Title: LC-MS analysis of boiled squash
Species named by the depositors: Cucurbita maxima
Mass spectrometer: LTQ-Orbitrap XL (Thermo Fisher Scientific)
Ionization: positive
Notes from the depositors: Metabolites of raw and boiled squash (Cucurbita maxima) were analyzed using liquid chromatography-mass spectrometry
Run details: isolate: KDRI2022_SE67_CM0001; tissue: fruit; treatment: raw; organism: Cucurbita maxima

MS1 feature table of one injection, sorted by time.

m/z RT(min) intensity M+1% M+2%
615.253 6.25 1.4e5 - -
1119.424 6.25 1.4e5 - -
134.056 6.25 1.3e5 - -
867.338 6.25 1.2e5 98 -
1047.302 6.25 1.2e5 35 -
1029.392 6.25 1.1e5 83 -
203.141 6.25 9.0e4 - -
1119.925 6.25 8.4e4 - -
203.159 6.25 8.2e4 - -
1038.397 6.25 7.3e4 57 -
1110.418 6.25 7.2e4 71 -
204.147 6.28 4.0e5 - -
217.118 6.28 3.9e5 - -
244.093 6.28 3.7e5 - -
1026.373 6.28 3.4e5 41 17
298.062 6.28 2.6e5 - -
290.076 6.28 2.4e5 - -
256.103 6.28 1.7e5 - -
427.095 6.28 1.5e5 - -
565.155 6.28 1.4e5 - -
214.051 6.28 1.2e5 - -
282.087 6.28 9.6e4 - -
586.209 6.28 9.4e4 - -
316.124 6.28 8.3e4 - -
385.092 6.30 3.7e5 - -
178.017 6.30 2.8e5 - -
221.066 6.30 2.3e5 - -
168.990 6.30 1.7e5 - -
258.118 6.30 1.6e5 - -
159.051 6.30 1.2e5 - -
577.245 6.30 1.1e5 - -
441.100 6.30 1.0e5 - -
249.037 6.30 1.0e5 - -
277.032 6.30 1.0e5 - -
405.098 6.30 9.5e4 - -
371.102 6.30 9.3e4 - -
105.055 6.30 7.7e4 - -
205.082 6.30 7.6e4 - -
240.090 6.30 7.6e4 - -
182.048 6.33 3.2e5 - -
